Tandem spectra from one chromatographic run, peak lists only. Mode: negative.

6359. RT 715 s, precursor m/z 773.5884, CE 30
78.959,4.7  168.043,22.3  279.233,1.5  280.236,1.0  301.166,3.4
713.560,100.0

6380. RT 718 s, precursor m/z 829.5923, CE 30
277.217,14.8  278.221,9.6  279.233,100.0  280.236,62.5  281.249,85.3
282.252,54.6  283.264,6.5  284.267,4.0  507.329,3.9  769.558,17.2

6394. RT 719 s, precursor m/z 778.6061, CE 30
78.959,4.2  168.043,14.7  169.046,2.6  170.047,3.6  227.201,4.5
255.233,61.7  716.580,8.3  717.582,12.7  718.586,100.0  718.662,1.9

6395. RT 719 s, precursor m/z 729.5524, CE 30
279.233,100.0  280.236,97.7  281.237,20.4  282.241,4.7  282.253,4.7
449.322,3.0  465.316,2.6  466.327,6.7  467.333,7.8  729.560,9.5

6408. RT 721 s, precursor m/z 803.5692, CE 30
168.043,9.2  255.233,51.3  256.236,31.9  279.233,100.0  280.236,75.5
282.252,2.6  407.664,3.2  480.309,4.2  481.316,4.8  743.553,19.0

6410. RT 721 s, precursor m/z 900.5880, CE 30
112.985,100.0  113.989,6.5  114.990,4.1  279.234,7.2  282.718,3.0
715.438,3.2

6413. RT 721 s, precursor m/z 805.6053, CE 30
168.043,9.8  224.069,2.5  253.217,2.4  255.233,62.9  256.236,37.0
281.249,100.0  282.252,70.0  480.310,3.5  481.314,3.5  745.570,17.5

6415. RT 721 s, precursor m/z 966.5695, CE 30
112.985,100.0  180.972,4.1  275.050,3.4  285.142,3.4  302.829,3.3
350.878,3.4  407.686,3.5  575.518,4.2  576.258,3.1  784.441,3.6

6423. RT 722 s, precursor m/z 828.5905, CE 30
89.024,2.1  168.043,2.4  224.069,1.8  277.217,14.1  279.233,100.0
281.249,92.9  283.264,7.1  504.310,2.9  506.324,3.6  768.555,10.6

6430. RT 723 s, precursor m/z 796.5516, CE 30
255.233,1.3  279.233,100.0  280.236,9.6  281.238,2.1  281.249,2.1
448.319,3.7  466.330,7.6  728.560,11.8

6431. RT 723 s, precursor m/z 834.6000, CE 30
279.233,47.6  280.236,100.0  281.238,57.8  282.243,26.1  283.265,20.4
284.267,26.6  285.271,27.1  304.007,7.7  543.913,7.3  774.582,16.1

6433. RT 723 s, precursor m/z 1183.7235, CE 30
78.959,13.1  152.996,100.0  226.968,9.3  277.218,20.3  279.233,62.2
415.227,18.7  431.221,18.6  433.238,22.5  619.871,9.4  686.140,9.6

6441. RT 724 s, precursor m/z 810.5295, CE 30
93.031,1.8  193.162,1.7  196.038,1.8  277.901,1.8  279.233,100.0
281.248,26.9  283.264,29.5  301.028,1.6  650.853,1.7  742.542,9.2

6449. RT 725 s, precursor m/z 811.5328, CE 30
140.011,7.1  279.233,100.0  280.236,64.7  281.248,19.8  282.252,16.7
282.807,6.8  283.263,28.4  284.267,19.6  743.539,11.5  780.863,7.6

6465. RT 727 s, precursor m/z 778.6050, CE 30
78.959,2.5  168.043,18.2  169.047,3.3  255.233,28.0  257.228,4.0
301.217,9.7  494.359,2.9  716.579,4.4  717.584,7.9  718.591,100.0

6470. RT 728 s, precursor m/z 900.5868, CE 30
109.887,3.3  112.985,100.0  113.989,5.3  114.989,5.5  279.232,3.6
327.773,3.1  331.215,3.1  338.156,3.2  465.044,3.1  568.211,3.4

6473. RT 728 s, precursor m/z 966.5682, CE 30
112.985,100.0  180.973,3.6  210.810,2.5  279.233,3.8  407.713,2.8
407.749,2.6  407.779,3.0  538.963,2.5  631.287,2.5  753.945,2.5

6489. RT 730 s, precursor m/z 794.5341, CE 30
255.232,2.4  277.218,3.3  279.233,100.0  281.249,5.2  446.304,4.1
464.315,8.8  726.544,8.3

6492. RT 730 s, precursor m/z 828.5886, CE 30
168.043,3.0  224.069,2.5  277.217,13.5  279.233,100.0  280.236,1.7
281.249,89.0  283.264,4.6  504.309,2.4  506.324,4.7  768.555,10.2

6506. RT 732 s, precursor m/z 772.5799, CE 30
279.233,98.8  280.236,100.0  281.239,28.1  281.251,13.3  282.252,23.7
283.255,10.3  311.296,21.5  312.299,29.3  313.303,12.4  726.611,6.9

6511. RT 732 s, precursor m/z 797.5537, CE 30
279.233,100.0  280.236,70.9  281.250,2.6  337.311,8.7  338.315,5.9
448.320,2.5  449.324,3.4  466.331,3.1  467.334,3.8  729.564,15.6

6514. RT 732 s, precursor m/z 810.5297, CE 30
148.816,3.3  148.823,5.5  148.832,11.3  148.841,6.3  148.850,5.6
148.858,3.6  279.233,100.0  281.248,22.9  283.264,29.7  742.542,8.0

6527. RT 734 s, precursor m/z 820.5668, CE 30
78.959,7.1  168.043,36.7  269.248,4.0  277.217,35.3  279.233,56.9
281.249,14.0  282.252,5.5  283.265,15.3  759.605,4.7  760.606,100.0

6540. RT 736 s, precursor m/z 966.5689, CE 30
88.946,2.2  112.985,100.0  180.059,1.7  180.973,3.0  252.222,2.0
279.233,3.1  332.277,2.0  611.361,2.1  697.931,2.2

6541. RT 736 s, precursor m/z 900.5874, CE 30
77.027,3.9  80.073,3.6  112.985,100.0  113.989,5.9  114.990,5.8
117.149,3.6  187.952,3.6  235.868,3.7  412.936,3.9  722.857,3.8

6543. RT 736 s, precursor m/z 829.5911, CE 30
168.043,8.0  277.218,16.2  278.221,14.2  279.233,100.0  280.236,65.9
281.249,89.7  282.252,50.5  283.265,7.8  692.748,4.3  769.557,16.2

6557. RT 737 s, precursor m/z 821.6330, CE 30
168.043,38.4  277.217,26.6  278.221,15.7  279.233,44.7  280.237,25.1
281.249,10.5  282.251,7.3  283.263,9.9  760.605,8.6  761.609,100.0

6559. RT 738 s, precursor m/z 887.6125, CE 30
111.152,4.3  112.985,100.0  132.876,4.7  387.721,5.0  407.961,4.2
576.079,4.6  650.120,4.0  695.179,4.2  759.599,25.0

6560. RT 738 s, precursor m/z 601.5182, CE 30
75.029,86.1  140.016,83.4  203.943,82.7  204.763,80.1  242.009,96.8
323.891,100.0  357.090,90.5

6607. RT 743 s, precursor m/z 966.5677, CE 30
112.985,100.0  168.943,2.2  217.798,2.2  239.296,2.3  279.232,3.9
317.131,2.4  587.169,2.4  689.277,2.7

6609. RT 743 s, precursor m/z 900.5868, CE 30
112.985,100.0  141.059,5.0  269.220,5.0  279.751,5.3  385.878,5.7
397.444,6.3  748.278,5.0  772.608,6.5  784.931,5.4  829.280,5.4

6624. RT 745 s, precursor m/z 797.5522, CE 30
253.217,4.8  277.217,5.3  279.233,31.7  280.236,24.8  281.249,100.0
282.252,70.7  338.314,3.4  464.315,6.1  465.318,7.4  729.560,23.1

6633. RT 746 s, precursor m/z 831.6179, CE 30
168.043,18.3  279.233,100.0  280.236,62.7  281.249,21.2  282.252,13.4
283.264,34.6  284.268,23.0  508.342,3.4  509.344,4.4  771.601,27.2

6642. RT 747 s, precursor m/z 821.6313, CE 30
78.959,8.9  148.835,15.4  168.043,49.5  277.217,11.6  279.233,37.9
280.237,23.3  281.249,10.3  282.252,9.3  283.265,9.6  761.611,100.0

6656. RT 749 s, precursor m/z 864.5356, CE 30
112.985,3.4  253.217,4.8  279.233,32.9  281.249,100.0  303.675,3.7
322.694,4.0  407.691,3.7  442.324,3.4  464.315,10.3  728.560,39.2

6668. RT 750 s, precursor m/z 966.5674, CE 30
112.985,100.0  189.850,4.6  206.783,4.3  246.125,4.2  279.233,6.0
535.084,3.7  586.434,4.3  903.037,4.7

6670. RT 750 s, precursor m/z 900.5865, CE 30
99.940,7.2  112.985,100.0  222.077,7.5  247.725,9.3  469.276,10.5
808.238,10.3

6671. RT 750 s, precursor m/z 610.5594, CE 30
181.160,11.0  207.175,9.6  321.316,9.3  338.343,11.0  339.327,9.7
364.358,36.6  380.354,7.3  532.510,8.4  534.525,16.0  564.536,100.0

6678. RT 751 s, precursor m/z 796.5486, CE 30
253.217,5.5  277.217,6.5  279.233,39.5  280.236,2.3  281.248,100.0
337.312,1.9  446.304,3.6  464.315,10.6  466.331,2.5  728.560,13.6

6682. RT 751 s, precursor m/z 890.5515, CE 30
112.985,2.6  277.217,1.5  279.233,100.0  474.335,4.3  492.346,11.1
754.576,22.5

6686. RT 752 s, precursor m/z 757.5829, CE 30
279.233,70.1  280.236,100.0  281.238,51.7  282.239,14.2  475.340,2.9
492.345,3.5  493.349,5.7  494.353,7.1  495.355,6.0  757.585,8.1

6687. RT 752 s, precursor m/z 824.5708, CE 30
277.217,3.7  279.233,100.0  280.236,79.1  281.237,22.4  475.339,2.4
492.345,3.8  493.351,5.8  494.352,7.5  598.020,2.5  756.583,17.8

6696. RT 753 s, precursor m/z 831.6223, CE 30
168.043,12.4  279.233,100.0  280.236,64.3  281.249,19.8  282.252,12.6
283.264,35.7  284.268,24.0  508.341,3.9  509.343,5.0  771.598,21.4

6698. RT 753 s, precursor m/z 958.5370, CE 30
90.974,2.1  108.886,2.4  112.985,10.9  279.233,100.0  308.743,2.5
388.779,2.5  425.312,2.7  492.346,12.0  593.399,2.5  754.576,31.3

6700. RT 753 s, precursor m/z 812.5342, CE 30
140.011,4.4  196.038,3.9  279.233,100.0  281.249,89.0  283.264,30.8
480.310,6.1  492.346,9.3  611.143,4.3  744.556,9.9  754.578,12.3

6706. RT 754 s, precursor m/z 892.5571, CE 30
148.821,6.0  148.826,6.6  148.833,18.2  148.839,6.9  148.845,6.8
279.233,100.0  280.236,29.4  281.240,6.6  494.361,6.8  756.587,35.0

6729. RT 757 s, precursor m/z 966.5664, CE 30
112.985,100.0  251.858,5.2  353.907,4.6  374.974,4.8  456.842,5.3

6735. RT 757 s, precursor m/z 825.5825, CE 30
279.233,100.0  280.236,74.6  281.237,1.9  282.253,1.6  407.754,1.4
476.350,3.1  477.354,3.7  494.363,7.9  495.365,8.9  757.593,16.8

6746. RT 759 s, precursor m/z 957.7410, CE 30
102.957,54.5  112.986,100.0  118.030,53.5  193.831,53.9  307.990,49.9
315.680,55.0  343.653,53.7  465.420,58.9  764.982,61.3

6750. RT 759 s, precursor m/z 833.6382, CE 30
168.043,11.4  224.069,2.4  255.233,2.7  281.249,100.0  282.252,62.1
283.264,44.5  284.268,31.2  508.341,3.4  509.344,4.0  773.613,22.4

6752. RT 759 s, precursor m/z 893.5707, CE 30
112.985,6.5  279.233,100.0  280.236,62.7  407.032,6.4  407.068,7.8
494.362,8.8  495.366,9.5  571.229,7.1  757.595,43.9  845.422,6.4

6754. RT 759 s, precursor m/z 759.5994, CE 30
148.817,8.7  148.827,16.7  148.838,16.4  148.848,8.1  279.233,62.1
280.236,100.0  281.237,46.7  282.241,15.5  298.283,7.4  759.599,13.9

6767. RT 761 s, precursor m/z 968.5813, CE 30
112.985,100.0  180.973,2.5  205.079,2.4  219.103,2.2  220.803,2.3
264.717,2.5  344.205,2.5  357.822,2.6  405.855,2.1  405.947,2.6

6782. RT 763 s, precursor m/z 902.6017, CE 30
112.985,100.0  166.198,4.3  519.665,4.8  534.511,4.8  599.797,4.5
627.262,4.4  680.193,4.8  741.747,4.9  774.622,4.7  857.179,4.7

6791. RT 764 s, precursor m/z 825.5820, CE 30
279.233,100.0  280.236,68.8  281.249,5.3  282.252,5.0  283.265,4.3
284.268,4.2  476.350,3.2  494.361,5.3  495.365,8.7  757.593,20.7

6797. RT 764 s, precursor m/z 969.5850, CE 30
101.098,4.1  112.985,100.0  113.989,6.1  119.094,3.7  130.901,3.7
157.120,3.9  180.973,4.1  211.754,3.6  379.172,4.2  406.790,5.3

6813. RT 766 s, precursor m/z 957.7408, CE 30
111.019,78.7  149.065,72.7  176.098,75.5  284.037,81.6  292.102,81.2
341.356,74.4  407.079,96.3  751.837,100.0

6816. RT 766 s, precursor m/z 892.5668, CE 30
80.943,2.2  102.957,3.5  104.953,7.6  279.233,100.0  407.171,2.5
407.260,2.9  407.297,4.0  476.353,3.8  494.363,7.1  756.591,29.6

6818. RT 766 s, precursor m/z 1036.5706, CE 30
112.985,100.0  148.809,4.3  148.819,7.2  148.828,13.4  148.838,14.4
148.848,7.8  148.857,6.9  180.973,9.3  526.400,4.1  935.086,4.2

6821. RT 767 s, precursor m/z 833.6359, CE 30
168.043,9.1  224.069,2.5  255.233,1.1  281.249,100.0  282.252,66.8
283.264,44.3  284.267,28.4  508.341,3.2  509.344,4.0  773.605,17.3

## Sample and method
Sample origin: Helicoverpa armigera
Instrument: Thermo Fusion Tribrid Orbitrap
Preparation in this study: Lipids extracted from whole larvae with MTBE/methanol/water (Matyash); reversed-phase UPLC, Orbitrap Fusion Tribrid, ESI positive and negative modes, MS1 120,000 resolution, data-dependent MS/MS.
Material: whole larvae
Method: negative mode
Time: early response (0.5-6 h)
Medium: artificial diet
Treatment: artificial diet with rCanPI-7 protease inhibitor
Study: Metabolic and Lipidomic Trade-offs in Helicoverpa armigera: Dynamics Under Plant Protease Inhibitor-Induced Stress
